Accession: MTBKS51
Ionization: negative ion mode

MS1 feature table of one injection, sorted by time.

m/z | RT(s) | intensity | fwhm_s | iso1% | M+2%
336.862 | 1148 | 4.8e0 | 6 | - | -
129.929 | 1148 | 4.1e0 | 3 | - | -
262.859 | 1149 | 1.2e1 | 5 | - | -
129.882 | 1149 | 7.1e0 | 4 | - | -
229.019 | 1149 | 7.1e0 | 5 | - | -
123.898 | 1149 | 3.0e0 | 6 | - | -
206.973 | 1149 | 2.2e1 | 10 | - | -
162.895 | 1150 | 1.2e1 | 6 | - | -
172.864 | 1150 | 6.1e0 | 3 | - | -
134.987 | 1151 | 1.5e1 | 4 | - | -
145.933 | 1151 | 1.1e1 | 7 | - | -
153.907 | 1151 | 3.0e0 | 3 | - | -
114.935 | 1151 | 2.0e0 | 6 | - | -
183.011 | 1151 | 1.6e1 | 3 | - | -
174.878 | 1151 | 1.2e1 | 5 | - | -
541.714 | 1151 | 3.0e0 | 6 | - | -
134.875 | 1152 | 6.1e0 | 6 | - | -
424.767 | 1152 | 5.1e0 | 6 | - | -
105.933 | 1152 | 4.1e0 | 5 | - | -
512.728 | 1152 | 3.0e0 | 2 | - | -
164.894 | 1153 | 9.1e0 | 5 | - | -
605.684 | 1153 | 3.0e0 | 4 | - | -
232.041 | 1153 | 2.0e0 | 4 | - | -
160.896 | 1154 | 1.5e1 | 3 | - | -
105.939 | 1154 | 7.1e0 | 5 | - | -
144.953 | 1154 | 5.1e0 | 6 | - | -
207.972 | 1154 | 3.0e0 | 6 | - | -
218.869 | 1154 | 1.3e1 | 3 | - | -
235.920 | 1154 | 4.1e0 | 7 | - | -
208.846 | 1154 | 2.0e0 | 4 | - | -
499.735 | 1155 | 2.0e0 | 4 | - | -
183.015 | 1156 | 1.5e1 | 9 | - | -
453.786 | 1156 | 6.1e0 | 2 | - | -
129.882 | 1156 | 4.1e0 | 5 | - | -
162.894 | 1156 | 1.3e1 | 3 | - | -
161.891 | 1156 | 1.0e1 | 3 | - | -
194.907 | 1156 | 4.1e0 | 5 | - | -
136.864 | 1156 | 3.0e0 | 8 | - | -
206.976 | 1157 | 1.9e1 | 11 | - | -
145.931 | 1157 | 1.4e1 | 3 | - | -
217.867 | 1158 | 1.2e1 | 5 | - | -
307.850 | 1158 | 1.1e1 | 4 | - | -
104.931 | 1158 | 4.1e0 | 7 | - | -
105.937 | 1159 | 7.4e0 | 4 | - | -
150.914 | 1159 | 6.1e0 | 6 | - | -
137.007 | 1159 | 3.8e1 | 5 | - | -
217.862 | 1159 | 1.7e1 | 4 | - | -
103.920 | 1159 | 1.3e1 | 4 | - | -
186.886 | 1159 | 3.0e0 | 5 | - | -
101.941 | 1160 | 4.6e0 | 4 | - | -
180.908 | 1160 | 4.1e0 | 3 | - | -
147.895 | 1161 | 7.1e0 | 3 | - | -
502.703 | 1161 | 2.0e0 | 5 | - | -
118.991 | 1161 | 1.2e1 | 6 | - | -
161.894 | 1161 | 1.1e1 | 3 | - | -
323.895 | 1161 | 5.1e0 | 4 | - | -
100.929 | 1161 | 3.0e0 | 2 | - | -
699.648 | 1161 | 2.0e0 | 6 | - | -
173.869 | 1162 | 1.7e1 | 9 | - | -
130.892 | 1163 | 5.1e0 | 4 | - | -
401.809 | 1163 | 3.0e0 | 5 | - | -
206.973 | 1163 | 1.9e1 | 5 | - | -
163.887 | 1163 | 2.0e0 | 5 | - | -
115.924 | 1164 | 9.1e0 | 4 | - | -
158.894 | 1164 | 6.1e0 | 5 | - | -
118.946 | 1164 | 4.1e0 | 4 | - | -
174.876 | 1165 | 9.1e0 | 5 | - | -
316.871 | 1166 | 4.5e0 | 5 | - | -
178.979 | 1166 | 1.1e1 | 5 | - | -
129.885 | 1166 | 3.0e0 | 5 | - | -
615.697 | 1166 | 3.0e0 | 4 | - | -
183.018 | 1167 | 1.4e1 | 6 | - | -
